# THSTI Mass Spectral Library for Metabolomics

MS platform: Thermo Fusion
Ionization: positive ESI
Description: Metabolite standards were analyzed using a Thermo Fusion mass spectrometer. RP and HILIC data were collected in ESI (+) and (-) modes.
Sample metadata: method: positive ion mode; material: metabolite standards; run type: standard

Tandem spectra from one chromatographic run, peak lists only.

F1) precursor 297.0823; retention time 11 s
283.0291 100
160.9007 97
96.9214 72
120.0110 59
176.8759 57

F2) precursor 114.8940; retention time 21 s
79.0540 100
72.0806 89
96.0806 60
74.0963 54
97.0840 34
62.9067 30
85.9333 28
62.0315 27

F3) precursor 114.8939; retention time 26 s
72.0806 100
79.0540 98
69.0698 61
96.0807 52
74.0962 43
91.0570 35
50.9606 31
69.8777 28
88.8843 27

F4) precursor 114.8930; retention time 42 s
72.0808 100
79.0540 68
96.0805 48
74.0600 21

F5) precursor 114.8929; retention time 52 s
72.0808 100
79.0540 48
96.0804 42
69.0697 19
114.8930 14

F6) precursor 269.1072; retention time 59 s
136.0615 100
137.0646 96
137.0585 31
269.1066 6

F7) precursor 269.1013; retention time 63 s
136.0615 100
137.0646 96
137.0585 28

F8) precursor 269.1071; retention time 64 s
136.0615 100
137.0646 92
137.0585 30
269.1070 6

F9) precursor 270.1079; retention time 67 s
136.0615 100
137.0647 36
138.0617 11
137.0584 11
138.0682 11
112.8956 5

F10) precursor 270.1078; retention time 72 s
136.0615 100
137.0647 30
138.0681 14
138.0619 11
137.0584 8
270.1093 4

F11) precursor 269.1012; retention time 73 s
136.0615 100
137.0646 93
137.0584 31

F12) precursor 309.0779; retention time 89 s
177.0241 100
134.0186 43
87.9769 20
159.9977 10

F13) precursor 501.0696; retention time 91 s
192.9981 100
347.0330 53
177.0242 45
304.0272 22
149.9926 16
288.0540 16
331.0595 16
119.9814 7
377.9701 7
447.1732 7
81.0852 7
161.0802 6
320.8309 6
81.0265 6
499.0397 6
152.8328 6
125.0177 6

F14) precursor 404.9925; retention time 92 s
192.9980 100
177.0242 26
347.0335 12
134.0186 11
331.0585 9
149.9924 8
103.9503 5
304.0276 5
190.8994 5
376.7320 4
267.8372 4
289.7504 4

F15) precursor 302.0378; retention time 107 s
80.9478 100
244.0780 36
112.8952 9
105.8550 7
94.9647 7
108.0284 6
149.8615 5
197.1574 5
115.0579 5

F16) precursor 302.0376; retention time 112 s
80.9477 100
244.0782 45
112.8955 10
295.9511 6
242.8258 5
267.7641 5
70.0206 5

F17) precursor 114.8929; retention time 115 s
79.0540 100
72.0805 79
96.0805 67
69.0697 48
59.9790 28
95.0489 27

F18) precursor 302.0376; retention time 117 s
80.9478 100
244.0780 34
112.8955 8
51.0278 5
178.1726 5
89.0825 5
93.8594 5
164.0476 4
50.0035 4
77.9152 4

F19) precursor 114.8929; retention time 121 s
96.0805 100
79.0540 98
72.0807 87
69.0697 34
97.0646 31
75.0159 30
50.9814 30
87.9910 27

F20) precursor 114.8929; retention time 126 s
79.0540 100
72.0805 90
96.0805 56
69.0696 38

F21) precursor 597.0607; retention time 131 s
260.0522 100
112.8957 21
244.0784 12
96.9214 6
139.9141 6
333.6579 5
115.9079 4
387.1423 4

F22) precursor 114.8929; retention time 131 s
79.0540 100
72.0806 86
96.0807 62
69.0697 44
70.0650 30
51.0481 28
97.0643 26

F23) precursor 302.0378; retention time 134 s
80.9478 100
244.0785 32
112.8954 8
258.8251 5
178.1968 5
251.7474 5
53.9336 4
64.0256 4

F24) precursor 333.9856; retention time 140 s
112.8956 100
148.8080 11
148.8158 9
148.8327 8
148.8251 7
148.8402 7
133.9374 7
114.8931 6
67.9757 6

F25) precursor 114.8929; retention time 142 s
79.0541 100
72.0806 93
96.0806 76
69.0697 63
74.0963 50
91.0574 42
70.0650 38
97.0649 38

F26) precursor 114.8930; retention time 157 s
79.0540 100
72.0806 99
96.0805 87
74.0961 27

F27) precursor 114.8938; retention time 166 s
72.0806 100
79.0540 81
96.0807 32
68.9348 25

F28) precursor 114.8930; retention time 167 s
79.0540 100
72.0806 74
96.0806 69
69.0697 49
74.0963 38
97.0647 28
114.8931 27
51.0259 26

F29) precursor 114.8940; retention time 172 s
79.0540 100
72.0806 90
96.0806 70
69.0697 39
66.0187 33
97.0840 32
84.0848 26

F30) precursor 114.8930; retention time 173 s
72.0806 100
79.0541 99
96.0805 70
74.0962 37
69.0696 26
